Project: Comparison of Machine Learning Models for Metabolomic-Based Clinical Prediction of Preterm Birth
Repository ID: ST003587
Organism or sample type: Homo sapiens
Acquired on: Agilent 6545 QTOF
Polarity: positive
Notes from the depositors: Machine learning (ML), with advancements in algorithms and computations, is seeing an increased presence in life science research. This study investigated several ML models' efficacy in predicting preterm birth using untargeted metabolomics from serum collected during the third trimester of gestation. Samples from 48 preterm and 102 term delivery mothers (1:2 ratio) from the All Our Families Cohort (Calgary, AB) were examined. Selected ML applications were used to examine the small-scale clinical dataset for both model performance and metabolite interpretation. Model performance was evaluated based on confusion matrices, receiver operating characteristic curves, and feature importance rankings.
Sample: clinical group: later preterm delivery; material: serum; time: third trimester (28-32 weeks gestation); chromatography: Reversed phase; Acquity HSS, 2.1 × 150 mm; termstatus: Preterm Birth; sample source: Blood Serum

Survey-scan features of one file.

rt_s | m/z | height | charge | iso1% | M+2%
258 | 191.067 | 1.2e4 | 1 | 8 | -
259 | 237.109 | 1.9e4 | 1 | 10 | -
259 | 596.340 | 7.9e3 | 1 | 27 | 5
259 | 175.034 | 1.2e4 | 1 | 6 | -
259 | 437.234 | 9.9e3 | 1 | 15 | 4
259 | 860.487 | 6.4e3 | 1 | 43 | -
260 | 211.093 | 5.7e3 | 1 | 10 | -
260 | 251.125 | 1.5e4 | 1 | 11 | -
261 | 733.330 | 3.9e4 | 2 | 69 | -
261 | 744.321 | 5.5e3 | 2 | 79 | -
261 | 489.222 | 5.2e3 | 3 | 76 | -
261 | 156.081 | 6.8e3 | - | - | -
261 | 501.871 | 6.5e3 | 3 | 63 | -
262 | 196.094 | 4.4e3 | - | - | -
263 | 213.109 | 5.0e3 | - | - | -
264 | 499.288 | 2.6e4 | 1 | 19 | 3
268 | 481.260 | 6.6e3 | 1 | 18 | 5
268 | 193.083 | 8.8e3 | 1 | 7 | -
269 | 245.136 | 1.2e5 | 1 | 7 | 1
270 | 333.187 | 1.4e4 | 1 | 11 | -
270 | 197.078 | 1.0e4 | 1 | 7 | -
270 | 279.169 | 5.7e3 | 1 | 15 | -
272 | 259.151 | 2.2e4 | - | - | -
272 | 199.094 | 1.2e4 | 1 | 9 | -
274 | 610.356 | 3.0e4 | 1 | 25 | 4
274 | 210.109 | 6.5e3 | - | - | -
274 | 235.094 | 1.9e4 | 1 | 8 | -
275 | 218.175 | 3.7e4 | 1 | 8 | -
275 | 239.124 | 8.2e3 | 1 | 10 | -
277 | 209.078 | 6.3e3 | 1 | 9 | -
278 | 177.100 | 3.9e5 | 1 | 6 | -
278 | 155.118 | 1.9e4 | 1 | 7 | -
278 | 193.083 | 5.9e3 | 1 | 9 | -
279 | 221.078 | 5.1e3 | 1 | 12 | -
281 | 377.213 | 8.4e3 | 1 | 14 | -
281 | 183.062 | 4.9e3 | 1 | 8 | -
281 | 207.099 | 5.8e3 | 1 | 11 | -
282 | 721.424 | 1.4e4 | 1 | 31 | 6
282 | 283.151 | 7.7e3 | 1 | 11 | -
282 | 471.195 | 5.8e3 | 1 | 15 | 28
282 | 269.099 | 8.1e3 | 1 | 11 | -
282 | 267.120 | 4.4e3 | 1 | 12 | -
283 | 313.154 | 1.4e5 | 1 | 14 | 1
283 | 120.080 | 4.7e3 | - | - | -
284 | 303.177 | 1.3e4 | 1 | 10 | -
285 | 832.492 | 9.1e3 | 1 | 36 | -
285 | 383.130 | 6.5e3 | 1 | 13 | -
289 | 139.075 | 5.2e3 | - | - | -
290 | 181.083 | 8.6e3 | - | - | -
290 | 421.239 | 4.9e3 | - | - | -
291 | 241.105 | 4.6e4 | 1 | 6 | -
292 | 194.115 | 2.5e4 | - | - | -
292 | 225.109 | 5.2e3 | - | - | -
292 | 943.560 | 4.6e3 | 1 | 45 | 12
292 | 225.073 | 2.2e4 | 1 | 6 | -
292 | 116.107 | 9.2e3 | 1 | 6 | -
294 | 253.104 | 1.2e4 | 1 | 9 | -
294 | 153.055 | 9.4e3 | 1 | 9 | -
295 | 347.203 | 1.3e4 | - | - | -
296 | 243.120 | 1.5e4 | 1 | 8 | -
298 | 191.067 | 6.9e3 | 1 | 10 | -
300 | 179.064 | 4.6e3 | 1 | 9 | -
300 | 271.114 | 1.0e4 | 1 | 8 | -
303 | 193.083 | 3.1e4 | 1 | 6 | -
303 | 239.089 | 5.4e3 | 1 | 12 | -
304 | 205.083 | 1.0e4 | 1 | 9 | -
304 | 391.229 | 1.2e4 | - | - | -
305 | 271.151 | 1.1e4 | 1 | 10 | -
305 | 241.104 | 1.3e4 | 1 | 7 | -
306 | 273.167 | 1.9e5 | 1 | 8 | 1
306 | 128.107 | 8.6e4 | 1 | 5 | -
310 | 232.985 | 6.2e3 | 1 | 8 | 5
312 | 313.125 | 6.2e3 | 1 | 12 | -
312 | 142.123 | 6.8e4 | 1 | 6 | -
312 | 435.255 | 8.1e3 | 1 | 16 | -
313 | 251.125 | 6.9e3 | - | - | -
314 | 271.114 | 9.2e3 | 1 | 9 | -
314 | 317.192 | 5.9e3 | - | - | -
314 | 207.099 | 1.8e4 | 1 | 11 | -
315 | 229.141 | 2.1e5 | 1 | 7 | -
315 | 239.089 | 8.8e4 | 1 | 7 | -
316 | 709.776 | 1.4e4 | 2 | 66 | -
316 | 717.758 | 1.1e4 | 2 | 63 | -
316 | 698.785 | 1.1e4 | 2 | 67 | -
316 | 720.767 | 1.1e4 | 2 | 69 | -
317 | 297.130 | 2.8e4 | 1 | 10 | -
319 | 429.172 | 3.7e4 | 1 | 13 | 2
319 | 261.109 | 4.5e3 | 1 | 11 | -
321 | 267.155 | 5.1e3 | 1 | 14 | -
321 | 479.281 | 4.9e3 | 1 | 19 | -
321 | 245.114 | 4.5e3 | 1 | 15 | -
321 | 207.099 | 1.4e4 | 1 | 9 | -
322 | 325.125 | 2.5e4 | 1 | 10 | -
323 | 361.218 | 8.9e3 | 1 | 14 | -
324 | 285.131 | 5.4e3 | 1 | 12 | -
324 | 193.083 | 1.8e4 | - | - | -
324 | 111.080 | 4.7e3 | - | - | -
326 | 369.151 | 1.4e4 | 1 | 13 | 2
327 | 185.115 | 2.2e5 | 1 | 6 | -
329 | 241.203 | 2.6e4 | 2 | 27 | -
330 | 405.244 | 1.0e4 | 1 | 16 | 3
331 | 313.162 | 6.4e4 | 1 | 9 | 1
331 | 273.168 | 5.1e3 | 1 | 16 | -
331 | 227.059 | 4.6e3 | 1 | 8 | -
331 | 233.075 | 4.9e3 | 1 | 9 | -
331 | 211.094 | 6.8e3 | 1 | 9 | -
331 | 134.546 | 5.5e3 | - | - | -
332 | 255.120 | 8.8e4 | 1 | 7 | -
335 | 257.136 | 1.5e5 | 1 | 8 | 1
335 | 269.135 | 6.4e3 | 1 | 12 | -
335 | 311.146 | 1.9e4 | 1 | 13 | -
335 | 241.068 | 1.0e4 | 1 | 8 | -
336 | 449.271 | 8.9e3 | - | - | -
338 | 195.099 | 2.1e4 | 1 | 7 | -
341 | 251.137 | 6.6e3 | 1 | 11 | -
341 | 253.104 | 4.8e3 | 1 | 12 | -
342 | 220.131 | 1.3e4 | 1 | 10 | -
343 | 229.141 | 1.5e5 | 1 | 6 | 1
343 | 179.104 | 7.0e3 | 1 | 9 | -
344 | 493.296 | 6.9e3 | - | - | -
344 | 333.143 | 6.1e3 | 1 | 13 | -
344 | 232.094 | 1.2e4 | 1 | 10 | -
346 | 285.167 | 2.8e4 | 1 | 9 | -
346 | 255.120 | 2.0e4 | 1 | 8 | -
347 | 205.060 | 3.9e4 | 1 | 5 | 1
347 | 331.208 | 1.9e4 | 1 | 11 | 2
347 | 195.099 | 5.1e3 | 1 | 12 | -
348 | 537.323 | 4.5e3 | 1 | 25 | -
349 | 228.120 | 6.7e3 | - | - | -
351 | 210.102 | 3.8e4 | 2 | 17 | -
351 | 213.110 | 2.3e4 | 1 | 7 | -
351 | 275.079 | 1.5e4 | 1 | 7 | 2
351 | 135.554 | 1.3e4 | - | - | -
351 | 239.088 | 1.1e4 | - | - | -
351 | 305.161 | 1.1e4 | 2 | 25 | -
351 | 131.001 | 1.1e4 | - | - | -
351 | 173.117 | 7.6e3 | 1 | 7 | -
351 | 99.080 | 4.8e3 | 1 | 8 | -
352 | 295.114 | 6.4e3 | 1 | 12 | -
354 | 239.124 | 4.6e3 | 1 | 11 | -
354 | 130.123 | 2.1e4 | 1 | 6 | -
355 | 171.149 | 3.8e4 | 1 | 7 | -
355 | 193.131 | 2.3e4 | 1 | 7 | -
355 | 156.138 | 5.0e3 | 1 | 14 | -
356 | 229.141 | 4.5e3 | 1 | 12 | -
356 | 273.166 | 4.4e3 | 1 | 11 | -
357 | 199.130 | 1.1e4 | - | - | -
357 | 233.079 | 1.9e5 | 1 | 8 | 1
358 | 419.260 | 5.5e3 | 1 | 20 | -
361 | 337.125 | 1.3e4 | 1 | 12 | -
363 | 463.286 | 6.5e3 | 1 | 20 | -
364 | 213.110 | 4.4e4 | 1 | 6 | 1
364 | 203.104 | 1.2e4 | 1 | 10 | -
364 | 199.131 | 8.3e4 | 1 | 6 | 1
365 | 207.099 | 1.3e4 | 1 | 10 | -
365 | 309.130 | 6.7e4 | 1 | 9 | 1
366 | 269.136 | 1.7e5 | 1 | 8 | -
366 | 229.143 | 1.3e4 | 1 | 10 | -
367 | 369.151 | 8.3e4 | 1 | 11 | 2
368 | 507.312 | 6.3e3 | 1 | 19 | 5
369 | 225.109 | 8.3e3 | 1 | 9 | -
370 | 213.110 | 6.6e4 | 1 | 6 | 1
370 | 295.114 | 5.7e3 | 1 | 14 | -
371 | 551.338 | 5.6e3 | 1 | 21 | 4
372 | 303.119 | 5.5e3 | 1 | 12 | -
376 | 221.114 | 6.5e3 | 1 | 12 | -
377 | 197.078 | 5.4e3 | 1 | 8 | -
379 | 281.135 | 5.4e3 | 1 | 12 | -
380 | 255.120 | 7.6e3 | 1 | 9 | -
380 | 341.156 | 1.1e4 | 1 | 10 | -
384 | 222.146 | 4.8e3 | 1 | 13 | -
386 | 337.161 | 8.9e3 | 1 | 13 | -
387 | 315.177 | 2.3e4 | 1 | 11 | 2
387 | 180.102 | 1.2e4 | 1 | 10 | -
387 | 369.151 | 3.1e4 | 1 | 12 | 2
388 | 309.130 | 4.5e3 | 1 | 14 | -
390 | 367.135 | 7.1e3 | 1 | 14 | -
395 | 194.118 | 4.5e4 | 1 | 8 | -
395 | 227.104 | 1.2e4 | 1 | 11 | -
395 | 216.099 | 6.8e3 | 1 | 14 | -
397 | 295.150 | 5.3e3 | 1 | 13 | -
397 | 224.127 | 5.0e3 | 1 | 12 | -
397 | 255.156 | 6.6e3 | 1 | 11 | -
397 | 283.151 | 7.2e4 | 1 | 9 | 1
397 | 193.120 | 1.0e4 | - | - | -
402 | 170.154 | 4.4e3 | 1 | 13 | -
407 | 297.130 | 6.5e3 | 1 | 12 | -
408 | 144.138 | 1.9e4 | 1 | 7 | -
409 | 193.120 | 8.7e3 | 1 | 11 | -
411 | 269.136 | 4.9e4 | 1 | 8 | 1
411 | 311.182 | 6.2e4 | 1 | 10 | 1
415 | 235.131 | 4.5e4 | 1 | 9 | -
415 | 237.146 | 9.5e3 | - | - | -
416 | 225.110 | 9.4e4 | 1 | 6 | 1
416 | 247.091 | 4.2e4 | 1 | 6 | -
416 | 185.117 | 1.9e4 | 1 | 8 | -
416 | 449.211 | 1.8e4 | 1 | 14 | 2
416 | 141.554 | 1.8e4 | - | - | -
416 | 241.074 | 1.2e4 | 1 | 9 | -
416 | 222.101 | 1.0e4 | 2 | 18 | -
416 | 443.194 | 5.4e3 | 1 | 16 | -
416 | 132.549 | 4.9e3 | - | - | -
416 | 125.096 | 4.7e3 | 1 | 10 | -
416 | 226.180 | 8.1e3 | 1 | 14 | -
417 | 266.172 | 5.3e4 | 1 | 10 | 1
417 | 244.191 | 6.7e3 | 1 | 13 | -
419 | 299.109 | 4.6e4 | 1 | 9 | 2
421 | 265.104 | 5.6e3 | 1 | 10 | -
422 | 295.114 | 6.7e3 | 1 | 11 | -
424 | 261.109 | 1.0e4 | 1 | 9 | -
426 | 331.151 | 1.7e4 | 1 | 11 | -
426 | 213.146 | 6.8e4 | 1 | 6 | 1
429 | 263.124 | 5.6e3 | 1 | 15 | -
429 | 341.192 | 5.0e3 | 1 | 15 | -
430 | 309.130 | 8.5e3 | 1 | 13 | -
431 | 381.187 | 4.8e3 | 1 | 17 | -
432 | 297.167 | 1.7e6 | 1 | 15 | 1
432 | 257.175 | 1.1e5 | 1 | 10 | 1
432 | 275.185 | 8.7e4 | 1 | 9 | 1
432 | 571.344 | 2.7e4 | 1 | 21 | 3
432 | 319.148 | 2.6e4 | 1 | 11 | -
432 | 593.326 | 2.2e4 | 1 | 20 | 4
432 | 177.583 | 2.1e4 | 2 | 15 | -
432 | 157.070 | 1.2e4 | 2 | 15 | -
432 | 294.158 | 8.8e3 | 2 | 25 | -
432 | 313.133 | 8.1e3 | 1 | 14 | 4
432 | 587.309 | 5.1e3 | 1 | 24 | -
432 | 227.059 | 5.0e3 | 1 | 9 | -
434 | 223.096 | 5.9e3 | 1 | 12 | -
434 | 181.085 | 5.2e3 | 1 | 11 | -
436 | 201.148 | 1.5e4 | 1 | 11 | -
436 | 238.132 | 1.2e4 | 2 | 22 | -
436 | 149.570 | 9.5e3 | - | - | -
436 | 303.110 | 6.7e3 | 1 | 13 | -
436 | 235.130 | 6.5e3 | - | - | -
436 | 131.001 | 4.9e3 | - | - | -
441 | 207.136 | 1.2e4 | 1 | 10 | -
441 | 351.177 | 2.7e4 | 1 | 13 | 2
442 | 261.110 | 4.5e5 | 1 | 11 | 1
442 | 395.204 | 2.0e5 | 1 | 16 | 2
443 | 274.273 | 1.5e4 | 1 | 13 | -
444 | 227.125 | 8.2e4 | 1 | 7 | 1
444 | 332.182 | 4.6e3 | 1 | 16 | -
445 | 131.001 | 9.5e3 | - | - | -
445 | 127.112 | 8.9e3 | 1 | 7 | -
446 | 347.208 | 2.2e5 | 2 | 33 | -
446 | 238.133 | 1.8e5 | 2 | 21 | -
446 | 241.141 | 6.5e4 | 1 | 8 | 1
446 | 521.263 | 5.5e4 | 1 | 16 | 2
446 | 303.111 | 3.9e4 | 1 | 9 | 2
446 | 201.148 | 2.6e4 | 1 | 9 | -
446 | 490.221 | 2.1e4 | 1 | 20 | 3
446 | 538.252 | 1.7e4 | 1 | 17 | 4
446 | 320.101 | 1.2e4 | 1 | 11 | -
446 | 219.159 | 9.6e3 | 1 | 11 | -
446 | 246.118 | 5.0e3 | 2 | 24 | -
446 | 275.116 | 4.7e3 | 1 | 12 | -
446 | 459.291 | 4.4e3 | 1 | 22 | -
448 | 172.028 | 4.5e3 | - | - | -
448 | 149.570 | 2.9e4 | 1 | 2 | -
449 | 207.135 | 1.5e4 | 1 | 9 | -
449 | 245.114 | 4.9e3 | - | - | -
451 | 251.125 | 7.6e3 | 1 | 11 | -
451 | 283.151 | 1.7e5 | 1 | 10 | 1
453 | 337.161 | 6.3e3 | 1 | 17 | -
454 | 407.203 | 5.4e4 | 1 | 15 | 2
454 | 184.169 | 4.7e3 | 1 | 10 | -
454 | 393.187 | 4.6e3 | 1 | 23 | -
456 | 158.153 | 6.2e3 | 1 | 10 | -
457 | 214.120 | 5.3e4 | 1 | 9 | 1
457 | 192.138 | 5.1e4 | 1 | 9 | -
458 | 207.135 | 8.3e3 | 1 | 10 | -
459 | 421.182 | 6.4e3 | 1 | 16 | -
462 | 355.208 | 6.6e4 | 1 | 12 | 2
462 | 307.150 | 1.3e4 | 1 | 13 | -
462 | 285.169 | 4.5e3 | 1 | 16 | -
463 | 228.195 | 5.6e3 | 1 | 12 | -
463 | 285.257 | 5.1e3 | 1 | 19 | -
463 | 250.177 | 6.3e4 | 1 | 8 | 1
465 | 259.093 | 7.7e3 | 1 | 11 | -
465 | 304.283 | 4.4e3 | 1 | 15 | -
465 | 311.182 | 4.6e4 | 1 | 12 | 1
465 | 407.202 | 4.5e3 | - | - | -
466 | 451.229 | 7.2e3 | 1 | 21 | -
466 | 351.177 | 9.9e3 | 1 | 15 | -
470 | 405.187 | 4.6e3 | 1 | 17 | -
471 | 230.247 | 1.5e4 | 1 | 12 | -
471 | 158.154 | 2.1e4 | 1 | 7 | -
472 | 228.268 | 7.6e3 | 1 | 14 | -
473 | 381.187 | 7.3e3 | 1 | 16 | -
474 | 403.265 | 5.2e3 | - | - | -
474 | 447.289 | 4.8e3 | 1 | 20 | -
475 | 207.136 | 1.8e4 | 1 | 10 | -
478 | 241.029 | 1.5e4 | 1 | 11 | 3
478 | 149.514 | 2.7e4 | - | - | -
478 | 170.027 | 1.4e4 | 2 | 21 | -
478 | 224.074 | 2.9e4 | 1 | 8 | 3
478 | 321.166 | 4.8e3 | 1 | 14 | -
479 | 303.156 | 1.1e4 | 1 | 12 | -
479 | 407.204 | 1.8e5 | 1 | 17 | 2
481 | 271.187 | 2.4e4 | 1 | 10 | 1
482 | 277.140 | 4.5e3 | 1 | 14 | -
485 | 297.167 | 3.2e4 | 1 | 10 | 2
487 | 407.204 | 1.9e5 | 1 | 17 | 2
487 | 221.151 | 7.4e3 | 1 | 15 | -
487 | 212.088 | 6.0e3 | 2 | 22 | -
487 | 385.221 | 5.5e3 | 1 | 19 | -
487 | 367.210 | 4.9e3 | 1 | 18 | -
488 | 255.156 | 1.5e4 | 1 | 9 | -
491 | 369.223 | 5.4e3 | 1 | 16 | -
492 | 472.301 | 5.1e3 | 1 | 27 | -
495 | 221.150 | 7.4e3 | 1 | 11 | -
495 | 220.133 | 9.5e4 | 1 | 8 | 1
495 | 174.127 | 2.3e4 | 1 | 10 | -
496 | 409.162 | 8.5e4 | 1 | 17 | 2
497 | 405.187 | 6.1e3 | 1 | 16 | -
498 | 391.208 | 1.8e4 | - | - | -
498 | 325.198 | 4.7e4 | 1 | 11 | 1
499 | 121.051 | 7.2e4 | - | - | -
500 | 158.962 | 6.1e3 | - | - | -
500 | 172.170 | 3.7e4 | 1 | 7 | -
501 | 393.187 | 9.4e3 | 1 | 17 | 4
503 | 204.090 | 6.8e3 | 2 | 26 | -
503 | 351.215 | 5.6e3 | 1 | 20 | 6
503 | 391.209 | 2.6e5 | 1 | 17 | 2
503 | 369.226 | 7.3e3 | 1 | 17 | -
505 | 367.172 | 1.3e4 | 1 | 12 | 3
505 | 245.079 | 2.2e5 | 1 | 9 | 1
505 | 149.023 | 3.9e4 | 1 | 6 | -
505 | 223.096 | 7.6e3 | 1 | 11 | -
505 | 151.538 | 5.9e3 | 2 | 20 | -
506 | 177.054 | 1.3e4 | 1 | 9 | -
506 | 299.182 | 4.8e3 | 1 | 13 | -
508 | 437.192 | 6.0e3 | 1 | 20 | -
508 | 505.333 | 4.4e3 | 1 | 22 | -
510 | 461.307 | 5.2e3 | 1 | 20 | -
512 | 363.176 | 8.0e3 | 1 | 14 | -
512 | 409.218 | 7.5e3 | 1 | 16 | 5
513 | 222.149 | 1.1e5 | 1 | 9 | 1
513 | 176.143 | 6.0e3 | 1 | 18 | -
515 | 221.151 | 1.1e4 | - | - | -
516 | 437.193 | 5.4e4 | 1 | 17 | 2
517 | 395.203 | 1.6e4 | 1 | 15 | -
517 | 417.281 | 5.6e3 | - | - | -
518 | 333.166 | 2.5e4 | 1 | 13 | -
520 | 273.145 | 6.1e3 | 1 | 16 | -
521 | 277.176 | 8.8e3 | 1 | 13 | -
522 | 311.183 | 6.7e5 | 1 | 16 | 1
522 | 289.200 | 2.9e4 | 1 | 10 | 1
523 | 361.257 | 4.8e3 | 1 | 19 | -
523 | 383.240 | 2.0e5 | 1 | 15 | 1
523 | 343.246 | 4.6e3 | 1 | 21 | -
525 | 221.150 | 5.2e3 | - | - | -
529 | 391.209 | 2.7e5 | 1 | 17 | 2
530 | 283.129 | 4.6e3 | 1 | 15 | -
531 | 409.174 | 9.9e4 | 1 | 14 | 2
531 | 387.192 | 9.1e3 | 1 | 15 | -
533 | 194.117 | 1.2e4 | - | - | -
536 | 325.162 | 4.5e3 | 1 | 12 | -
536 | 335.182 | 4.4e3 | - | - | -
537 | 607.401 | 4.5e3 | - | - | -
537 | 331.150 | 5.0e3 | 1 | 15 | -
538 | 241.177 | 6.1e3 | 1 | 13 | -
538 | 425.213 | 1.5e4 | 1 | 16 | -
538 | 297.145 | 9.2e3 | 1 | 15 | -
540 | 437.193 | 6.3e5 | 1 | 24 | 3
540 | 415.211 | 4.7e4 | 1 | 18 | 2
540 | 432.237 | 2.9e4 | 1 | 19 | 3
540 | 460.268 | 5.1e3 | 1 | 25 | 7
540 | 851.397 | 2.2e4 | 1 | 43 | 8
540 | 453.166 | 1.6e4 | 1 | 19 | 6
541 | 468.307 | 5.9e3 | 1 | 17 | -
541 | 563.375 | 5.5e3 | 1 | 24 | 6
543 | 391.208 | 1.3e4 | 1 | 16 | -
545 | 270.148 | 1.3e4 | 1 | 14 | -
546 | 237.167 | 8.5e3 | - | - | -
546 | 519.348 | 6.4e3 | 1 | 22 | -
547 | 236.165 | 7.9e4 | - | - | -
552 | 475.323 | 5.8e3 | 1 | 22 | -
552 | 517.171 | 2.4e4 | 1 | 14 | 2
553 | 337.235 | 2.1e5 | 1 | 15 | 1
553 | 467.260 | 1.8e4 | 1 | 16 | 3
554 | 293.207 | 5.1e3 | 1 | 15 | -
555 | 311.218 | 2.4e4 | 1 | 12 | 2
555 | 306.263 | 1.9e4 | 1 | 12 | -
556 | 439.228 | 5.2e3 | 1 | 19 | 6
557 | 249.182 | 4.6e4 | 1 | 9 | 1
557 | 315.156 | 2.3e4 | 1 | 12 | -
558 | 381.260 | 1.5e4 | 1 | 16 | 3
558 | 335.183 | 2.3e5 | 1 | 14 | 1
559 | 325.197 | 8.2e3 | - | - | -
560 | 494.323 | 1.1e4 | 1 | 16 | 4
562 | 709.469 | 4.4e3 | 1 | 29 | 8
563 | 331.150 | 5.4e3 | 1 | 15 | -
563 | 437.193 | 6.1e4 | 1 | 17 | 3
564 | 253.141 | 1.9e4 | 1 | 10 | -
567 | 665.443 | 6.1e3 | 1 | 28 | -
567 | 276.195 | 4.7e3 | 1 | 19 | -
567 | 505.315 | 5.5e3 | 2 | 43 | -
568 | 303.156 | 1.8e4 | 1 | 11 | 2
